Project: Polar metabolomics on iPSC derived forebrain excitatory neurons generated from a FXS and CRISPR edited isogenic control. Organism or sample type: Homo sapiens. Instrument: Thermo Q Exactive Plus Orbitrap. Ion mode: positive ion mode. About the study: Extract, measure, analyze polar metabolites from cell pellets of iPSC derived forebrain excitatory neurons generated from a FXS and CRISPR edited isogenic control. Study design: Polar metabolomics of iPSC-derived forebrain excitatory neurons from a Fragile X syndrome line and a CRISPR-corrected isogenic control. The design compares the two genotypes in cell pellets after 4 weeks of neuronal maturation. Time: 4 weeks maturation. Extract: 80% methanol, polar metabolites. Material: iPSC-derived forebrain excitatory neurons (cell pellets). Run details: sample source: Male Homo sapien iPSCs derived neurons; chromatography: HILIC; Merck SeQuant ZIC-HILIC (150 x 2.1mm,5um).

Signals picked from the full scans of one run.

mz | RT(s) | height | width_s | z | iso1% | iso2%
292.035 | 451 | 6.5e4 | 14 | - | - | -
137.071 | 451 | 5.8e4 | 43 | - | - | -
138.103 | 451 | 4.6e4 | 12 | - | - | -
214.942 | 451 | 4.6e4 | 23 | - | - | -
254.175 | 451 | 4.4e4 | 25 | - | - | -
231.874 | 451 | 3.6e4 | 6 | - | - | -
201.160 | 451 | 3.4e4 | 13 | - | - | -
181.061 | 452 | 2.7e5 | 12 | - | - | -
80.948 | 452 | 1.9e5 | 32 | - | - | -
82.945 | 452 | 9.8e4 | 32 | - | - | -
203.103 | 452 | 5.7e4 | 13 | - | - | -
291.021 | 452 | 5.1e4 | 9 | - | - | -
353.207 | 452 | 5.0e4 | 39 | - | - | -
101.060 | 452 | 4.6e4 | 38 | - | - | -
168.113 | 452 | 4.2e4 | 14 | - | - | -
379.164 | 452 | 4.1e4 | 9 | - | - | -
167.093 | 452 | 4.0e4 | 26 | - | - | -
277.083 | 452 | 3.8e4 | 9 | - | - | -
244.118 | 452 | 3.3e4 | 16 | - | - | -
115.087 | 454 | 3.3e5 | 66 | - | - | -
127.050 | 454 | 2.8e5 | 12 | - | - | -
180.086 | 454 | 2.7e5 | 9 | - | - | -
247.058 | 454 | 2.3e5 | 12 | - | - | -
319.093 | 454 | 8.6e4 | 10 | - | - | -
159.157 | 454 | 6.7e4 | 13 | - | - | -
246.054 | 454 | 5.3e4 | 10 | - | - | -
83.086 | 454 | 2.8e4 | 22 | - | - | -
166.061 | 455 | 1.5e5 | 13 | - | - | -
144.102 | 455 | 1.4e5 | 66 | - | - | -
356.091 | 455 | 9.3e4 | 12 | - | - | -
276.144 | 455 | 8.6e4 | 10 | - | - | -
212.082 | 455 | 6.9e4 | 23 | - | - | -
98.985 | 455 | 5.7e4 | 10 | - | - | -
141.006 | 455 | 5.5e4 | 30 | - | - | -
151.050 | 455 | 5.3e4 | 10 | - | - | -
138.091 | 455 | 5.2e4 | 19 | - | - | -
179.093 | 455 | 4.8e4 | 19 | - | - | -
178.035 | 455 | 4.7e4 | 23 | - | - | -
341.075 | 455 | 4.4e4 | 7 | - | - | -
222.098 | 455 | 4.3e4 | 16 | - | - | -
96.068 | 455 | 4.1e4 | 9 | - | - | -
182.165 | 455 | 3.8e4 | 17 | - | - | -
227.102 | 455 | 3.5e4 | 33 | - | - | -
128.144 | 455 | 2.4e4 | 12 | - | - | -
297.111 | 457 | 4.0e5 | 12 | - | - | -
122.097 | 457 | 9.8e4 | 74 | - | - | -
97.040 | 457 | 6.1e4 | 33 | - | - | -
94.066 | 457 | 6.1e4 | 20 | - | - | -
232.118 | 457 | 3.6e4 | 33 | - | - | -
218.984 | 457 | 3.0e4 | 13 | - | - | -
156.984 | 458 | 3.2e5 | 14 | - | - | -
168.066 | 458 | 1.5e5 | 12 | - | - | -
168.098 | 458 | 1.4e5 | 6 | - | - | -
383.217 | 458 | 7.5e4 | 20 | - | - | -
276.108 | 458 | 7.3e4 | 13 | - | - | -
118.092 | 458 | 7.1e4 | 9 | - | - | -
168.059 | 458 | 5.9e4 | 14 | - | - | -
196.007 | 458 | 4.5e4 | 20 | - | - | -
226.107 | 458 | 4.3e4 | 38 | - | - | -
129.074 | 458 | 2.7e4 | 12 | - | - | -
158.154 | 459 | 4.3e5 | 25 | - | - | -
262.128 | 459 | 2.8e5 | 10 | - | - | -
168.100 | 459 | 1.1e5 | 13 | - | - | -
138.055 | 459 | 6.3e4 | 41 | - | - | -
114.111 | 459 | 4.4e4 | 28 | - | - | -
186.076 | 459 | 4.2e4 | 17 | - | - | -
132.056 | 459 | 2.9e4 | 17 | - | - | -
246.097 | 461 | 8.7e4 | 12 | - | - | -
121.059 | 461 | 5.6e4 | 29 | - | - | -
147.065 | 461 | 5.4e4 | 33 | - | - | -
89.060 | 461 | 4.8e4 | 14 | - | - | -
264.108 | 462 | 4.0e5 | 15 | 1 | 12 | -
120.066 | 462 | 2.3e5 | 13 | - | - | -
609.057 | 462 | 3.8e4 | 9 | - | - | -
152.983 | 462 | 3.3e4 | 19 | - | - | -
116.075 | 462 | 3.2e4 | 12 | - | - | -
174.149 | 462 | 3.1e4 | 12 | - | - | -
233.872 | 462 | 3.1e4 | 10 | - | - | -
248.113 | 462 | 2.3e4 | 9 | - | - | -
663.453 | 464 | 3.0e4 | 9 | - | - | -
135.044 | 464 | 2.9e4 | 7 | - | - | -
176.071 | 464 | 2.7e4 | 9 | - | - | -
163.133 | 465 | 4.6e4 | 32 | - | - | -
160.076 | 465 | 4.5e4 | 29 | - | - | -
106.053 | 465 | 4.2e4 | 10 | - | - | -
152.057 | 465 | 4.2e4 | 23 | - | - | -
212.067 | 465 | 4.0e4 | 20 | - | - | -
603.065 | 465 | 4.0e4 | 6 | - | - | -
79.229 | 465 | 3.0e4 | 7 | - | - | -
79.007 | 465 | 2.6e4 | 7 | - | - | -
179.040 | 467 | 3.9e5 | 12 | - | - | -
336.053 | 467 | 3.6e5 | 13 | - | - | -
74.061 | 467 | 3.1e5 | 14 | - | - | -
450.048 | 467 | 1.5e5 | 12 | - | - | -
495.063 | 467 | 1.5e5 | 12 | - | - | -
707.075 | 467 | 9.3e4 | 13 | - | - | -
289.041 | 467 | 6.9e4 | 12 | - | - | -
165.076 | 467 | 6.6e4 | 15 | - | - | -
505.048 | 467 | 6.4e4 | 12 | - | - | -
206.048 | 467 | 6.2e4 | 15 | - | - | -
